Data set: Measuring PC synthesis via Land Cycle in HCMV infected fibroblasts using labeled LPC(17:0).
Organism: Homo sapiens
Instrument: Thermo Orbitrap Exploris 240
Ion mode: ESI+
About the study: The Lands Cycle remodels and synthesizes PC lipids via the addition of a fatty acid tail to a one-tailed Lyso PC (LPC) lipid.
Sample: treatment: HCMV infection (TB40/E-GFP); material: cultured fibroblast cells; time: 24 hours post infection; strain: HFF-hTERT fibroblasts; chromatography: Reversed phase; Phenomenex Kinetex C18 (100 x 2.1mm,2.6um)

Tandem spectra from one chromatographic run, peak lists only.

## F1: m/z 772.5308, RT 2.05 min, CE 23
m/z (Th);RelativeIntensity
80.948;512
228.959;360
364.725;331
366.721;420
422.682;904
424.680;999
538.573;343
596.532;354

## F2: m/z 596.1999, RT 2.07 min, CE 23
m/z (Th);RelativeIntensity
89.119;11
202.078;66
203.082;11
228.966;12
239.149;10
275.864;11
402.792;11
410.750;9
420.661;13
483.452;10
596.200;999

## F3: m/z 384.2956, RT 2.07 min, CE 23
m/z (Th);RelativeIntensity
202.078;999
228.967;298
244.283;122
251.126;127
295.339;125
337.130;122

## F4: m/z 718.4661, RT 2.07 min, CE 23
m/z (Th);RelativeIntensity
75.999;155
76.970;139
76.974;153
88.910;151
121.164;145
140.076;140
202.078;999
254.711;148
267.778;153
308.763;162
364.724;200
366.721;421
368.718;423
383.137;137
424.680;334
426.677;512
428.674;182
542.589;146

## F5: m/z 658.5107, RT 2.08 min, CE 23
m/z (Th);RelativeIntensity
80.948;239
85.097;166
92.963;165
163.040;161
202.078;999
203.082;196
273.023;166
308.762;254
364.724;171
366.722;428
424.681;450
426.676;360
441.073;169
459.282;183
462.877;157
519.428;192
627.530;176

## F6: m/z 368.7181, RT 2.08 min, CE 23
m/z (Th);RelativeIntensity
57.997;129
74.949;132
80.948;389
93.073;128
117.949;128
123.943;137
193.913;131
202.078;999
228.965;155
229.825;121
310.760;223

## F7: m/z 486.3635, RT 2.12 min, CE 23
m/z (Th);RelativeIntensity
52.956;384
80.948;552
228.965;612
254.825;413
310.760;999
384.877;442

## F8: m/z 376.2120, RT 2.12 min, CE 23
m/z (Th);RelativeIntensity
50.917;151
79.079;199
84.084;135
84.912;146
86.897;135
90.977;144
133.923;140
145.127;149
191.795;166
203.085;999
228.967;173

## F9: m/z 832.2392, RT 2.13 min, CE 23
m/z (Th);RelativeIntensity
91.001;91
140.103;89
221.085;108
239.094;92
241.796;91
275.333;82
281.052;111
299.063;304
299.888;85
355.069;999
359.029;121
389.017;84
415.036;124
421.070;87
429.088;89
448.162;103
503.107;112
596.536;93

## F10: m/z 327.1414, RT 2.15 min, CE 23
m/z (Th);RelativeIntensity
271.079;12
327.141;999

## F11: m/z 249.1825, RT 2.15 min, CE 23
m/z (Th);RelativeIntensity
58.896;24
59.969;21
80.948;65
112.852;26
155.176;28
193.224;26
228.968;33
249.183;999

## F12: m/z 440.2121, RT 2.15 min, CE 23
m/z (Th);RelativeIntensity
150.894;36
200.878;30
203.085;136
211.049;26
221.033;33
228.966;51
311.130;553
419.776;32
440.212;999

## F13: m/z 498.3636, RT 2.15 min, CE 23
m/z (Th);RelativeIntensity
78.049;999
80.948;869
103.957;832
323.868;873
424.872;856

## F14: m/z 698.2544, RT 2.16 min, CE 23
m/z (Th);RelativeIntensity
97.002;725
117.878;605
228.966;785
239.094;931
267.908;562
295.103;999
323.885;692
584.602;619
594.887;636

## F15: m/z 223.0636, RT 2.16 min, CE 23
m/z (Th);RelativeIntensity
56.962;70
59.998;76
75.003;88
96.015;89
127.930;68
195.093;71
210.044;81
223.063;999

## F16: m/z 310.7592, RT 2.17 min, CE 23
m/z (Th);RelativeIntensity
50.027;95
80.945;86
80.948;521
82.945;246
107.049;999
124.032;101
149.060;147

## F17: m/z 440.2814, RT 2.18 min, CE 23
m/z (Th);RelativeIntensity
59.078;65
72.023;64
139.858;64
188.887;67
202.089;132
228.969;75
311.130;999
391.655;60
440.278;105

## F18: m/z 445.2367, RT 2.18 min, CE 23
m/z (Th);RelativeIntensity
100.118;38
142.988;32
228.965;49
327.139;48
341.652;37
346.980;32
352.008;33
445.236;999

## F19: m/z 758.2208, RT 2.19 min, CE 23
m/z (Th);RelativeIntensity
79.983;50
80.948;68
149.045;78
158.883;69
202.089;80
217.138;52
221.085;163
239.096;193
281.051;337
295.103;146
299.062;999
341.018;107
355.070;516
359.028;297
415.038;370
429.088;507
503.107;527
758.218;98

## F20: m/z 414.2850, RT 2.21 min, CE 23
m/z (Th);RelativeIntensity
65.980;514
89.903;522
202.089;999

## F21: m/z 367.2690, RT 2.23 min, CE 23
m/z (Th);RelativeIntensity
55.053;47
80.948;129
160.043;55
176.143;999
190.086;448
228.967;105
294.185;420
308.763;126
322.180;276

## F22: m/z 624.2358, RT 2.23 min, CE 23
m/z (Th);RelativeIntensity
137.057;553
199.789;568
202.089;999
210.022;505
227.905;484
284.725;495
439.173;577
456.877;556
527.574;477
617.231;605

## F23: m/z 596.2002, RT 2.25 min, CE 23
m/z (Th);RelativeIntensity
80.948;39
168.027;17
172.016;18
211.835;17
215.046;17
232.919;19
237.146;18
248.808;16
302.005;17
319.870;17
536.080;21
596.200;999

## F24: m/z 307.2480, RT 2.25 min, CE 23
m/z (Th);RelativeIntensity
54.929;140
74.875;140
80.948;999
242.876;161

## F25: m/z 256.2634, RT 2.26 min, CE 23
m/z (Th);RelativeIntensity
256.263;999

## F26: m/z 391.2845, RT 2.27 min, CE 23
m/z (Th);RelativeIntensity
77.944;799
80.948;870
154.985;862
193.897;930
227.229;806
228.960;940
247.195;890
268.753;766
289.845;999

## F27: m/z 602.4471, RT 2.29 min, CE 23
m/z (Th);RelativeIntensity
80.948;636
103.076;876
129.171;699
138.957;634
228.963;999
333.688;653
395.939;547
399.975;584
408.386;646
485.924;613
529.802;646
553.401;625

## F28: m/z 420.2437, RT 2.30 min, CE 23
m/z (Th);RelativeIntensity
52.976;47
70.052;51
80.948;56
82.945;54
100.121;40
133.928;39
420.243;999

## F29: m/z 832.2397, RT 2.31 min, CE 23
m/z (Th);RelativeIntensity
208.761;83
221.085;187
239.095;165
281.051;208
299.062;170
355.070;999
429.089;191

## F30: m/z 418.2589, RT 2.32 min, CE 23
m/z (Th);RelativeIntensity
57.034;343
72.005;355
80.948;999
81.949;393
143.026;362

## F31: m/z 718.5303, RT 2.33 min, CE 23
m/z (Th);RelativeIntensity
80.948;874
103.075;999
161.117;954
228.971;513
305.225;411
329.819;499
382.211;376
513.161;467

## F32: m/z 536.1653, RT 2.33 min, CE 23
m/z (Th);RelativeIntensity
80.948;315
82.945;121
127.015;142
202.078;999
203.082;186
281.053;136
299.063;173
326.169;134
345.115;145
352.236;131

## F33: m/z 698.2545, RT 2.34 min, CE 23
m/z (Th);RelativeIntensity
80.948;189
202.078;999
228.968;278
325.778;130
451.902;146

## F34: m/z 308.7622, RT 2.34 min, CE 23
m/z (Th);RelativeIntensity
80.948;999
82.945;273
203.084;313
284.105;195

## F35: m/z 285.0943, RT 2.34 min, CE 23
m/z (Th);RelativeIntensity
202.078;221
203.080;42
228.962;48
240.847;31
267.122;70
268.091;59
285.094;999

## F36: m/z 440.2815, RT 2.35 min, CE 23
m/z (Th);RelativeIntensity
202.078;591
214.025;90
244.922;88
276.205;86
296.319;106
311.130;999
440.279;129

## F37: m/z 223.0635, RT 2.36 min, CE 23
m/z (Th);RelativeIntensity
52.950;62
135.080;69
186.121;55
202.077;372
204.888;59
207.032;74
223.063;999

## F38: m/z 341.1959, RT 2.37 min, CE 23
m/z (Th);RelativeIntensity
80.948;984
173.097;732
173.835;827
228.969;888
280.894;598
341.194;999

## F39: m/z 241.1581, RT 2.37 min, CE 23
m/z (Th);RelativeIntensity
81.901;184
86.883;146
189.187;158
189.200;134
207.112;161
227.022;221
241.159;999

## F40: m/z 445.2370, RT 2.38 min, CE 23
m/z (Th);RelativeIntensity
75.925;42
80.948;62
82.945;42
326.337;44
356.952;41
445.236;999

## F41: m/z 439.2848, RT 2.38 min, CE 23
m/z (Th);RelativeIntensity
70.048;400
71.004;425
77.903;372
80.948;482
110.864;368
121.106;397
244.986;372
310.133;999
389.735;440

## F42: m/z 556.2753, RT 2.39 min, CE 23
m/z (Th);RelativeIntensity
85.033;818
91.928;810
178.842;860
239.885;858
245.817;843
248.944;999
300.865;951

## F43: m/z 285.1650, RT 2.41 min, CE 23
m/z (Th);RelativeIntensity
69.058;55
228.965;108
246.138;60
267.122;138
268.092;132
285.165;999

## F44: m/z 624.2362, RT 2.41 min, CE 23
m/z (Th);RelativeIntensity
80.948;776
126.951;519
202.089;999
228.970;931
293.697;484
521.737;492

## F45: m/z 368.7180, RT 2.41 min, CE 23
m/z (Th);RelativeIntensity
79.055;154
80.948;266
82.945;135
87.990;139
176.143;913
177.146;999
190.086;429
191.090;478
202.066;265
295.189;819
310.761;183
323.183;552
339.820;125
344.662;129

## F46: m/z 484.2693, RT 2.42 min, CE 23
m/z (Th);RelativeIntensity
59.049;823
80.948;362
129.922;296
131.154;262
148.101;296
174.092;249
202.089;508
228.969;347
240.944;266
252.719;275
308.761;350
337.127;525
401.087;285
484.275;999

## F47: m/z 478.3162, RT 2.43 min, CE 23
m/z (Th);RelativeIntensity
80.948;999
109.989;407
134.956;393
240.268;496
260.993;410
322.863;449
394.250;453

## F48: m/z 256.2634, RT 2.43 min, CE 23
m/z (Th);RelativeIntensity
256.263;999

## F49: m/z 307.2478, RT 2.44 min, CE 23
m/z (Th);RelativeIntensity
80.948;999
102.970;249
148.082;262
228.963;440
286.712;305
300.922;316

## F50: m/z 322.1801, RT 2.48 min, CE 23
m/z (Th);RelativeIntensity
228.961;39
270.850;32
294.186;59
319.017;38
322.180;999

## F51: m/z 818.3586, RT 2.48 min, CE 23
m/z (Th);RelativeIntensity
99.986;155
106.956;151
113.060;999
202.089;225
203.986;125
251.210;136
283.911;144
379.404;162

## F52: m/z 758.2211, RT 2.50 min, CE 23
m/z (Th);RelativeIntensity
80.948;163
149.045;125
167.055;57
202.089;74
221.084;213
225.043;113
239.095;97
281.051;371
295.103;100
299.061;999
341.018;155
355.070;363
359.030;314
369.123;68
415.036;452
429.089;678
503.108;604
758.219;56

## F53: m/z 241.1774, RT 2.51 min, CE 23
m/z (Th);RelativeIntensity
67.983;43
140.115;46
202.090;87
241.178;999

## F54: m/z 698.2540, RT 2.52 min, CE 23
m/z (Th);RelativeIntensity
80.948;826
130.126;461
228.965;999
269.155;490
273.129;515
323.320;458
526.146;484

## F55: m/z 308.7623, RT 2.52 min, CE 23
m/z (Th);RelativeIntensity
50.070;448
80.948;999
97.127;415
161.200;401
202.089;930
226.259;473
228.963;580
245.062;456
301.867;531

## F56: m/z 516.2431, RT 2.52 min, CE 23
m/z (Th);RelativeIntensity
75.010;18
80.948;23
144.952;17
210.922;16
297.019;17
516.243;999

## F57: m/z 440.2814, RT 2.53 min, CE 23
m/z (Th);RelativeIntensity
52.968;155
72.991;155
89.972;139
117.026;143
311.130;999
361.935;140
391.032;141

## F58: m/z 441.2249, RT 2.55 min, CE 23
m/z (Th);RelativeIntensity
52.918;40
80.948;57
202.089;88
228.967;54
312.136;47
441.224;999

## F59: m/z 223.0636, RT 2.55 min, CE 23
m/z (Th);RelativeIntensity
70.877;77
73.985;58
145.065;89
195.986;70
207.032;117
223.063;999

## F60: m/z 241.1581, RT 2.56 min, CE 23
m/z (Th);RelativeIntensity
218.822;144
228.963;155
241.158;999

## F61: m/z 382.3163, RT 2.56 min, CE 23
m/z (Th);RelativeIntensity
134.848;808
228.966;999
231.048;869

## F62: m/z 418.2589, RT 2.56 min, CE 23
m/z (Th);RelativeIntensity
80.948;999
86.083;522
165.110;524
239.829;526
413.727;507

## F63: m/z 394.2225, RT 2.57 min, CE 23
m/z (Th);RelativeIntensity
51.950;367
71.631;389
76.410;405
105.752;376
121.671;404
162.521;444
178.769;386
225.112;999
226.723;540
267.583;456
275.333;404
326.552;401

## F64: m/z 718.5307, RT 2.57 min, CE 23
m/z (Th);RelativeIntensity
90.025;449
93.921;477
103.075;492
161.118;495
202.089;909
228.968;999
261.185;474
313.305;478
330.268;420
337.025;485
515.782;447
638.713;534
674.280;505

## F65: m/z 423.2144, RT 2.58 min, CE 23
m/z (Th);RelativeIntensity
53.876;71
56.103;82
57.608;68
58.800;78
70.528;75
72.150;89
102.810;81
127.602;77
132.201;69
138.728;70
202.078;434
418.468;77
423.213;999

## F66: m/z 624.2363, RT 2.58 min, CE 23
m/z (Th);RelativeIntensity
69.889;126
131.857;135
147.163;170
162.896;126
202.078;999
373.880;150
459.072;127
518.561;133

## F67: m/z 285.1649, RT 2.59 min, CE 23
m/z (Th);RelativeIntensity
198.006;89
202.077;440
228.963;146
268.091;136
275.212;80
285.165;999

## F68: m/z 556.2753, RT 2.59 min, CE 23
m/z (Th);RelativeIntensity
65.060;835
99.990;691
215.074;759
228.962;999
311.043;690
372.822;673
547.354;705

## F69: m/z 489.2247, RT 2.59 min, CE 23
m/z (Th);RelativeIntensity
80.948;95
93.911;109
118.066;84
121.078;101
202.078;600
489.221;999

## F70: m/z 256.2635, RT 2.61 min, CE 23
m/z (Th);RelativeIntensity
202.078;12
256.263;999

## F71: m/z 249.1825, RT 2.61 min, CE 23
m/z (Th);RelativeIntensity
80.948;27
81.014;17
85.922;22
134.123;17
135.857;17
202.078;105
220.142;18
249.183;999

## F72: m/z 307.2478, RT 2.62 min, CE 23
m/z (Th);RelativeIntensity
80.948;199
202.078;999
244.216;184
263.923;156
296.328;156

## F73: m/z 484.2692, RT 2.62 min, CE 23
m/z (Th);RelativeIntensity
64.050;147
124.160;146
202.078;999
203.083;217
228.966;227
256.121;157
290.324;153

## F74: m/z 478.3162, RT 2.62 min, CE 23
m/z (Th);RelativeIntensity
71.022;154
80.948;224
163.907;131
202.078;999
228.846;120
